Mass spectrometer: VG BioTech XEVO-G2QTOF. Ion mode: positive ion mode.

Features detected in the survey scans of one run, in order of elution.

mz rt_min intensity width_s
626.170 4.24 1.8e2 2
89.506 4.24 1.4e2 14
551.096 4.25 5.7e2 6
620.239 4.25 3.1e2 6
499.200 4.25 2.8e2 3
130.963 4.25 2.6e2 7
181.122 4.25 2.2e2 5
371.147 4.25 1.9e2 5
705.240 4.26 3.1e2 4
303.050 4.26 2.1e2 6
182.985 4.26 1.8e2 8
102.010 4.26 1.8e2 6
822.292 4.26 1.5e2 3
371.208 4.27 3.1e2 4
632.226 4.27 2.5e2 5
657.242 4.27 2.4e2 7
128.953 4.27 2.3e2 7
953.615 4.27 1.9e2 8
141.956 4.27 1.8e2 9
151.113 4.27 1.7e2 4
591.158 4.30 3.5e2 5
952.994 4.30 1.8e2 7
765.154 4.30 1.5e2 5
109.102 4.30 1.2e2 7
411.155 4.31 4.3e2 5
547.218 4.31 3.7e2 5
110.021 4.31 2.0e2 5
511.190 4.32 5.3e2 7
501.210 4.32 2.2e2 5
581.190 4.32 2.1e2 5
147.042 4.32 1.9e2 6
411.145 4.32 1.7e2 5
749.288 4.32 1.6e2 4
850.278 4.32 1.4e2 8
596.198 4.32 1.2e2 4
794.327 4.33 2.6e2 5
666.228 4.33 2.5e2 6
133.060 4.33 1.9e2 5
765.297 4.33 1.9e2 4
401.151 4.33 1.8e2 3
675.246 4.33 1.5e2 3
953.012 4.34 3.9e2 5
953.406 4.34 2.7e2 5
664.205 4.34 2.4e2 7
191.149 4.34 2.1e2 3
483.201 4.35 5.4e2 5
834.299 4.35 2.2e2 3
1191.257 4.35 1.6e2 3
110.018 4.36 3.8e2 7
130.966 4.36 3.6e2 3
133.100 4.36 2.3e2 3
953.210 4.37 4.0e2 4
777.246 4.37 1.6e2 4
588.236 4.37 1.8e2 2
654.233 4.37 1.5e2 2
1191.513 4.37 1.4e2 2
90.506 4.37 1.2e2 2
653.252 4.38 2.6e2 3
111.524 4.38 2.1e2 3
794.340 4.38 1.6e2 2
953.803 4.38 1.6e2 2
135.115 4.38 1.5e2 2
706.221 4.38 2.6e2 3
171.995 4.38 2.4e2 4
777.257 4.38 2.1e2 2
163.035 4.38 1.8e2 2
249.124 4.38 1.7e2 5
197.117 4.38 1.5e2 4
620.271 4.39 2.2e2 4
707.225 4.39 2.0e2 1
405.114 4.39 1.7e2 3
202.952 4.39 1.6e2 4
147.934 4.39 1.5e2 2
407.136 4.39 1.5e2 2
287.050 4.39 1.4e2 3
563.198 4.39 4.0e2 3
711.253 4.39 2.7e2 2
793.248 4.39 1.7e2 2
153.126 4.39 1.5e2 5
583.223 4.39 1.2e2 2
706.251 4.39 4.8e2 3
582.213 4.39 4.1e2 1
130.966 4.39 4.1e2 5
165.089 4.39 3.0e2 4
560.279 4.39 1.5e2 1
141.094 4.39 1.4e2 7
579.197 4.40 5.7e2 4
646.204 4.40 3.9e2 6
234.153 4.40 3.7e2 3
275.094 4.40 2.4e2 5
664.211 4.40 1.9e2 3
707.237 4.40 1.8e2 4
172.134 4.40 4.6e2 6
182.980 4.40 1.3e2 3
579.177 4.41 3.0e2 3
143.040 4.41 1.7e2 6
712.248 4.41 1.5e2 4
953.613 4.41 1.3e2 13
1019.415 4.44 5.3e2 4
128.950 4.44 3.7e2 5
130.050 4.44 3.4e2 13
371.205 4.44 2.9e2 3
147.077 4.44 2.8e2 20
631.213 4.44 2.6e2 3
779.282 4.44 1.4e2 5
112.018 4.45 3.2e2 3
396.194 4.45 1.7e2 5
614.230 4.45 1.6e2 5
479.113 4.45 1.3e2 4
692.233 4.46 3.7e2 2
692.253 4.46 1.3e2 4
130.047 4.47 2.8e2 3
184.986 4.47 2.2e2 7
663.280 4.47 1.8e2 4
607.275 4.47 4.0e2 9
219.118 4.47 4.0e2 5
220.126 4.47 3.1e2 3
509.185 4.47 3.0e2 9
708.234 4.47 1.8e2 4
780.270 4.47 1.3e2 4
608.264 4.47 1.3e2 10
586.252 4.48 4.8e2 3
465.227 4.48 2.0e2 3
121.066 4.48 2.0e2 7
693.240 4.48 1.5e2 3
449.102 4.50 4.5e2 6
618.251 4.50 2.9e2 8
90.505 4.50 1.3e2 9
654.247 4.50 1.2e2 10
620.241 4.52 3.6e2 7
102.013 4.52 1.5e2 15
666.212 4.52 1.5e2 7
621.256 4.52 1.4e2 7
792.340 4.53 5.2e2 8
450.113 4.53 1.9e2 10
149.932 4.53 1.4e2 19
110.019 4.57 4.9e2 10
186.956 4.57 3.4e2 17
130.007 4.57 3.0e2 15
182.984 4.57 2.5e2 24
527.197 4.57 1.8e2 8
678.250 4.59 5.3e2 8
579.187 4.59 2.5e2 4
112.016 4.59 2.1e2 8
130.011 4.59 1.6e2 7
249.127 4.59 1.5e2 10
386.655 4.60 2.6e2 4
535.109 4.60 2.2e2 11
816.273 4.60 2.2e2 4
147.931 4.60 1.7e2 21
677.255 4.60 1.7e2 10
143.043 4.60 1.3e2 11
181.121 4.61 1.6e2 9
705.251 4.62 5.8e2 6
231.049 4.62 3.1e2 5
350.152 4.62 1.5e2 3
313.137 4.62 1.3e2 12
656.368 4.63 4.3e2 4
169.976 4.63 3.0e2 10
733.289 4.65 4.7e2 5
588.249 4.65 3.2e2 7
652.241 4.65 2.7e2 6
626.161 4.65 1.2e2 8
793.250 4.66 1.4e2 7
780.257 4.67 3.2e2 7
491.171 4.67 2.8e2 5
130.005 4.67 1.3e2 8
609.170 4.71 2.3e2 7
111.521 4.71 1.5e2 8
877.577 4.72 3.3e2 3
545.198 4.72 2.7e2 4
184.983 4.72 2.2e2 16
153.126 4.72 1.4e2 13
637.267 4.74 4.0e2 7
637.236 4.74 3.9e2 9
693.249 4.74 3.6e2 4
816.259 4.74 2.7e2 4
645.180 4.74 2.6e2 3
878.378 4.74 2.6e2 5
820.275 4.74 2.5e2 3
850.288 4.74 2.4e2 7
820.304 4.74 2.0e2 4
622.244 4.74 1.8e2 5
1096.711 4.74 1.4e2 5
113.962 4.74 1.2e2 18
664.201 4.75 5.4e2 9
565.204 4.75 4.7e2 4
1010.887 4.75 4.5e2 2
593.165 4.75 4.0e2 7
731.813 4.75 2.4e2 10
1010.154 4.75 2.1e2 6
191.140 4.75 1.4e2 7
1011.654 4.75 1.3e2 7
135.117 4.75 1.3e2 3
513.214 4.76 4.9e2 4
211.122 4.76 4.3e2 7
1011.152 4.76 3.9e2 4
1010.668 4.76 3.1e2 8
565.222 4.76 2.6e2 10
1097.724 4.76 2.6e2 6
495.200 4.76 2.5e2 4
531.218 4.76 2.4e2 6
112.016 4.76 2.3e2 13
692.219 4.76 2.3e2 4
1346.525 4.76 1.9e2 5
1357.532 4.76 1.5e2 3
528.181 4.76 1.3e2 8
622.272 4.76 1.2e2 8
285.631 4.78 2.8e2 7
527.188 4.78 2.3e2 12
570.268 4.78 2.3e2 9
806.329 4.78 2.0e2 11
308.095 4.78 1.3e2 9
877.772 4.79 4.0e2 8
572.275 4.79 2.5e2 9
662.246 4.81 5.6e2 5
590.283 4.81 5.4e2 8
606.269 4.81 2.7e2 6
199.987 4.81 1.6e2 17
749.294 4.85 4.6e2 8
570.242 4.85 2.2e2 7
171.996 4.85 1.5e2 14
571.254 4.86 5.0e2 9
690.202 4.86 3.5e2 8
130.966 4.86 3.2e2 8
169.978 4.87 2.7e2 5
232.111 4.87 1.8e2 3
111.520 4.87 1.4e2 3
602.246 4.88 5.1e2 5
554.252 4.88 3.3e2 2
251.139 4.89 4.6e2 21
631.209 4.89 3.9e2 6
641.241 4.89 1.2e2 6
781.256 4.90 2.9e2 4
544.268 4.90 2.7e2 3
819.265 4.90 2.1e2 8
763.263 4.92 3.5e2 3
581.189 4.92 2.2e2 7
169.975 4.92 2.9e2 13
186.956 4.92 2.9e2 9
439.197 4.93 2.1e2 6
593.164 4.93 1.5e2 10
659.246 4.93 1.3e2 7
112.018 4.97 3.6e2 17
837.304 4.97 3.3e2 6
630.190 4.97 2.6e2 7
195.060 4.97 2.6e2 5
221.188 4.97 2.2e2 4
154.991 4.97 1.8e2 6
581.211 4.97 1.4e2 5
195.137 4.97 1.3e2 14
342.147 4.97 1.2e2 5
130.052 4.98 1.7e2 8
680.234 4.98 1.5e2 9
588.268 4.99 4.6e2 3
630.259 4.99 1.6e2 6
629.161 5.01 2.5e2 4
806.310 5.01 2.3e2 4
499.208 5.01 1.5e2 17
546.191 5.02 4.8e2 13
779.233 5.02 2.3e2 10
219.173 5.05 5.4e2 8
586.257 5.05 4.3e2 9
551.227 5.05 3.0e2 11
765.124 5.05 2.4e2 10
667.183 5.05 1.6e2 9
123.118 5.05 1.2e2 8
515.227 5.10 4.7e2 9
763.137 5.10 3.2e2 10
1035.352 5.10 2.0e2 10
549.227 5.10 1.6e2 25
188.955 5.10 1.6e2 11
579.173 5.10 1.3e2 9
139.112 5.10 1.2e2 15
634.203 5.12 4.5e2 6
1117.301 5.12 4.4e2 8
1135.344 5.12 4.2e2 11
497.200 5.12 3.9e2 9
677.382 5.12 1.3e2 12
582.207 5.15 3.9e2 4
439.156 5.15 1.4e2 10
581.187 5.17 3.3e2 7
254.151 5.17 1.7e2 13
508.160 5.17 1.3e2 14
624.179 5.17 1.3e2 12
610.136 5.20 2.5e2 14
598.226 5.20 2.4e2 14
670.231 5.20 2.1e2 9
196.133 5.24 5.8e2 11
525.187 5.24 4.2e2 6
670.209 5.24 3.1e2 13
473.164 5.24 3.1e2 5
135.117 5.25 1.7e2 8
155.107 5.28 2.0e2 23
647.118 5.28 1.7e2 14
632.180 5.28 1.6e2 7
634.311 5.30 5.6e2 7
777.253 5.30 1.7e2 6
494.177 5.32 5.1e2 8
617.299 5.32 4.6e2 8
453.277 5.32 3.1e2 7
635.304 5.32 2.5e2 6
1021.376 5.32 2.3e2 9
467.230 5.32 2.3e2 16
155.103 5.32 2.1e2 9
749.148 5.32 1.8e2 6
514.210 5.32 1.7e2 5
125.059 5.32 1.5e2 9
335.668 5.36 3.4e2 4
515.238 5.36 2.7e2 9
577.171 5.36 1.2e2 9
620.218 5.36 1.2e2 7
597.205 5.37 2.9e2 11
201.163 5.39 4.2e2 10
580.165 5.39 1.5e2 8
580.192 5.41 3.8e2 8
504.225 5.41 1.4e2 8
195.134 5.41 1.3e2 22
1154.320 5.43 3.9e2 10
763.126 5.43 3.1e2 8
668.197 5.43 2.5e2 13
171.142 5.43 1.3e2 9
1171.349 5.48 4.1e2 12
85.028 5.48 3.4e2 6
95.085 5.48 1.9e2 10
81.071 5.48 1.7e2 8
499.237 5.48 1.5e2 16
531.194 5.51 2.0e2 11
569.235 5.51 1.9e2 17
569.212 5.51 1.5e2 17
500.208 5.51 1.3e2 7
169.120 5.51 1.3e2 16
628.150 5.53 3.6e2 15
608.163 5.53 3.1e2 19
668.181 5.53 2.7e2 12
764.125 5.53 1.8e2 14
191.142 5.53 1.4e2 9
761.127 5.56 2.6e2 15
153.130 5.56 2.4e2 8
603.178 5.56 1.3e2 11
643.259 5.60 3.4e2 14
603.193 5.60 2.6e2 12
499.218 5.60 2.1e2 5
188.958 5.60 1.4e2 19
546.194 5.61 3.5e2 3
530.225 5.61 2.9e2 7
475.180 5.61 2.6e2 2
585.171 5.61 1.6e2 11
737.122 5.61 1.2e2 6
125.097 5.61 1.2e2 34
209.115 5.62 5.4e2 6
530.208 5.62 5.1e2 3
643.270 5.62 3.9e2 2
512.204 5.62 3.7e2 10
467.208 5.62 3.3e2 4
574.274 5.62 2.1e2 11
334.092 5.62 1.9e2 3
675.217 5.63 1.8e2 4
169.975 5.63 1.7e2 7
139.113 5.63 1.6e2 8
586.222 5.63 1.5e2 5
513.216 5.64 2.9e2 16
567.223 5.64 2.5e2 4
763.132 5.64 1.5e2 3
361.096 5.64 1.2e2 4
661.404 5.65 2.9e2 4
251.138 5.65 2.5e2 6
186.957 5.65 1.5e2 8
148.060 5.65 1.4e2 9
153.091 5.65 1.3e2 9
169.979 5.66 3.1e2 13
130.966 5.66 2.0e2 13
532.221 5.66 1.3e2 8
111.521 5.66 1.2e2 13
1290.154 5.67 3.2e2 4
607.138 5.67 2.5e2 8
130.050 5.67 2.1e2 9
1289.155 5.67 2.0e2 3
239.168 5.67 1.9e2 6
967.868 5.67 1.9e2 3
655.258 5.67 1.6e2 6
184.984 5.67 1.4e2 11
625.264 5.68 2.6e2 4
630.279 5.68 2.1e2 3
585.181 5.68 2.1e2 10
602.248 5.68 1.9e2 7
158.002 5.69 3.5e2 25
139.110 5.69 2.5e2 8
130.007 5.69 2.1e2 16
531.212 5.71 5.7e2 6
567.160 5.71 4.4e2 6
447.187 5.71 2.8e2 6
657.186 5.71 2.3e2 7
587.178 5.71 2.1e2 6
595.185 5.75 4.6e2 11
504.222 5.75 4.3e2 9
112.017 5.75 3.4e2 13
110.021 5.75 2.6e2 10
603.204 5.75 2.2e2 10
545.190 5.75 2.1e2 9
